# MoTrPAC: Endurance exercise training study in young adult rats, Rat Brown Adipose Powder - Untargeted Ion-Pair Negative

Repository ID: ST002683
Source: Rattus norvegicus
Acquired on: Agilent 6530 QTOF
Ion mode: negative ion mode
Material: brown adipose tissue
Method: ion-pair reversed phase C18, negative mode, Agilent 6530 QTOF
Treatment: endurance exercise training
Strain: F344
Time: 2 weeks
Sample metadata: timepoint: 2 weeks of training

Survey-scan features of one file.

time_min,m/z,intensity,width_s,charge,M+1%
9.22,51.542,2.5e3,5,-,-
9.22,51.468,2.4e3,6,-,-
9.22,1094.150,2.3e3,9,-,-
9.22,59.525,2.3e3,5,-,-
9.22,68.067,2.2e3,5,-,-
9.22,694.055,2.1e3,9,-,-
9.22,51.615,2.1e3,6,-,-
9.23,1045.169,8.6e3,8,1,26
9.23,629.135,4.2e3,8,1,31
9.23,341.084,3.3e3,5,-,-
9.23,158.926,3.1e3,7,-,-
9.23,1189.192,2.1e3,5,-,-
9.25,120.981,6.4e3,9,-,-
9.25,271.985,3.9e3,8,-,-
9.25,564.064,3.1e3,7,-,-
9.25,1131.847,2.6e3,8,-,-
9.25,1073.151,2.4e3,9,1,42
9.27,854.127,7.9e3,6,1,19
9.27,536.069,6.7e3,7,1,18
9.27,1178.662,2.9e3,5,-,-
9.27,967.628,2.4e3,5,-,-
9.27,1132.179,2.1e3,5,-,-
9.28,1092.120,8.3e3,6,1,21
9.28,960.147,7.7e3,6,1,18
9.28,311.977,7.4e3,7,-,-
9.28,1181.671,7.0e3,4,1,41
9.28,970.636,6.6e3,5,-,-
9.28,1182.173,4.9e3,5,-,-
9.28,1076.656,4.9e3,5,-,-
9.28,854.629,3.9e3,6,-,-
9.28,309.954,3.8e3,13,-,-
9.28,768.128,3.0e3,14,-,-
9.28,971.136,2.8e3,4,-,-
9.28,198.918,2.7e3,7,-,-
9.28,506.042,2.5e3,8,-,-
9.28,1189.656,2.3e3,5,-,-
9.28,399.047,2.2e3,6,-,-
9.28,1179.169,2.0e3,11,-,-
9.30,881.085,7.1e3,7,1,25
9.30,523.013,5.9e3,6,-,-
9.30,670.050,5.3e3,7,1,28
9.30,557.092,4.6e3,14,-,-
9.30,1114.104,4.2e3,4,-,-
9.30,181.948,3.4e3,6,-,-
9.30,903.070,3.2e3,5,-,-
9.30,232.011,3.1e3,7,-,-
9.30,1192.663,2.8e3,4,-,-
9.30,1087.145,2.8e3,4,-,-
9.30,459.013,2.0e3,13,-,-
9.31,1035.211,1.0e4,5,-,-
9.31,676.064,9.9e3,6,1,17
9.31,163.937,5.8e3,6,-,-
9.31,1120.119,5.3e3,6,-,-
9.31,404.150,4.1e3,6,1,30
9.31,909.083,4.0e3,5,-,-
9.31,528.025,3.8e3,5,-,-
9.31,1136.086,2.1e3,4,-,-
9.33,846.157,7.1e3,4,-,-
9.33,295.007,5.8e3,7,-,-
9.33,635.121,2.8e3,4,-,-
9.33,761.042,2.6e3,4,-,-
9.33,558.073,2.3e3,4,-,-
9.35,837.086,6.0e3,5,1,33
9.35,1026.142,5.6e3,4,1,41
9.35,1048.123,5.0e3,4,1,32
9.35,626.053,3.5e3,5,-,-
9.35,698.119,3.0e3,4,1,34
9.36,987.119,8.5e3,4,1,28
9.36,1009.101,7.8e3,4,1,37
9.36,622.069,7.3e3,5,1,26
9.36,820.046,4.7e3,5,-,-
9.36,1031.082,4.5e3,4,-,-
9.36,1170.124,3.8e3,4,1,32
9.36,1198.152,3.6e3,4,-,-
9.36,689.048,2.6e3,4,-,-
9.36,366.032,2.5e3,5,-,-
9.38,133.014,1.1e4,7,1,9
9.38,1050.128,7.5e3,8,1,42
9.38,1028.146,7.2e3,7,1,44
9.38,1153.084,4.3e3,5,1,32
9.38,1072.109,3.6e3,9,-,-
9.38,672.007,2.9e3,9,1,33
9.38,776.082,2.4e3,5,-,-
9.40,289.018,6.3e3,5,-,-
9.40,855.064,2.1e3,8,-,-
9.41,817.109,5.8e3,10,1,26
9.41,706.000,3.3e3,6,-,-
9.43,691.052,6.9e3,7,1,26
9.43,704.043,3.1e3,6,1,33
9.43,953.134,2.2e3,7,1,42
9.43,644.031,2.1e3,5,1,42
9.45,861.074,1.0e4,8,1,30
9.45,707.015,5.2e3,7,1,36
9.45,798.012,3.9e3,6,1,29
9.45,1142.120,3.8e3,5,1,31
9.45,946.054,2.5e3,8,1,33
9.45,710.060,2.3e3,8,-,-
9.46,224.023,2.5e3,5,-,-
9.48,112.986,2.5e3,7,-,-
9.50,174.041,9.2e3,5,-,-
9.50,259.019,5.1e3,6,-,-
9.51,698.122,5.6e3,6,1,24
9.51,676.088,2.2e3,6,1,40
9.53,615.085,3.7e3,6,1,22
9.53,130.944,3.6e3,13,-,-
9.53,161.914,3.0e3,9,-,-
9.55,673.053,5.5e3,5,1,28
9.55,686.122,5.1e3,6,1,32
9.55,217.003,3.8e3,17,-,-
9.55,326.193,3.7e3,12,-,-
9.55,799.110,3.3e3,6,1,25
9.55,821.094,3.2e3,6,1,38
9.55,225.927,2.9e3,14,-,-
9.55,610.057,2.4e3,7,-,-
9.55,695.035,2.1e3,5,-,-
9.56,346.056,7.1e3,31,-,-
9.56,514.325,4.0e3,6,1,38
9.58,124.985,5.3e3,19,-,-
9.58,703.064,3.1e3,5,1,25
9.58,629.100,2.4e3,5,-,-
9.58,851.103,2.1e3,5,-,-
9.58,467.092,2.0e3,6,1,44
9.60,640.066,3.5e3,5,1,18
9.65,576.075,2.3e3,7,1,31
9.66,1183.080,5.1e3,5,1,47
9.66,659.009,4.3e3,7,1,31
9.66,1155.085,3.7e3,5,1,38
9.66,834.979,2.9e3,6,1,18
9.66,662.051,2.8e3,5,1,26
9.66,834.086,2.6e3,5,-,-
9.66,656.034,2.6e3,6,-,-
9.66,1177.066,2.5e3,5,1,65
9.66,382.100,2.4e3,5,-,-
9.66,876.104,2.3e3,7,-,-
9.66,743.987,2.1e3,6,1,32
9.68,687.050,1.0e4,6,1,19
9.68,788.068,9.9e3,6,1,35
9.68,750.002,6.7e3,7,1,15
9.68,810.050,5.1e3,6,1,28
9.68,591.092,4.3e3,5,1,22
9.68,813.064,3.8e3,8,1,28
9.68,832.034,2.4e3,3,-,-
9.68,709.031,2.3e3,6,1,31
9.68,228.997,2.1e3,5,-,-
9.70,1001.088,6.4e3,5,1,29
9.70,1023.069,3.6e3,5,1,39
9.70,207.015,3.4e3,7,-,-
9.71,160.045,6.0e3,4,1,19
9.71,682.128,5.4e3,12,1,44
9.71,115.005,4.5e3,5,-,-
9.71,135.030,3.6e3,8,-,-
9.71,962.068,2.5e3,5,1,45
9.71,526.995,2.4e3,6,-,-
9.73,245.023,4.5e3,5,-,-
9.73,678.096,3.7e3,6,1,38
9.73,766.040,3.7e3,4,-,-
9.73,242.047,2.1e3,5,-,-
9.75,393.007,2.7e3,5,-,-
9.76,370.980,7.0e3,5,-,-
9.76,137.039,3.9e3,5,-,-
9.76,206.969,3.2e3,5,-,-
9.78,953.106,6.1e3,5,1,41
9.78,59.015,6.0e3,10,-,-
9.78,950.044,5.1e3,4,-,-
9.78,442.067,5.0e3,3,-,-
9.78,543.084,4.1e3,4,-,-
9.78,369.277,3.3e3,8,-,-
9.78,849.028,3.2e3,4,-,-
9.78,119.036,2.4e3,8,-,-
9.78,379.072,2.4e3,6,-,-
9.78,975.087,2.3e3,4,-,-
9.78,381.987,2.2e3,4,-,-
9.78,457.016,2.0e3,6,-,-
9.80,1048.011,2.2e3,4,-,-
9.80,477.039,2.1e3,4,-,-
9.81,1057.952,6.0e3,4,-,-
9.81,216.910,3.6e3,5,-,-
9.81,1051.073,3.1e3,4,1,42
9.81,336.859,2.5e3,5,-,-
9.81,282.954,2.3e3,7,-,-
9.83,280.159,3.0e3,43,-,-
9.83,193.172,2.3e3,28,-,-
9.83,670.048,2.3e3,3,-,-
9.85,973.121,3.9e3,5,1,43
9.86,806.049,6.0e3,5,-,-
9.86,696.144,5.8e3,14,1,25
9.86,1124.063,5.1e3,5,-,-
9.86,765.070,3.5e3,6,-,-
9.86,760.069,3.3e3,6,-,-
9.86,800.033,3.1e3,5,-,-
9.86,424.125,2.6e3,5,-,-
9.86,1017.961,2.5e3,6,-,-
9.90,662.101,6.1e3,6,1,25
9.90,436.956,4.3e3,5,-,-
9.90,955.117,3.7e3,6,-,-
9.90,540.054,3.6e3,7,-,-
9.90,771.075,3.5e3,6,-,-
9.90,1189.110,3.4e3,5,-,-
9.90,1051.945,3.3e3,5,-,-
9.90,725.097,2.6e3,6,-,-
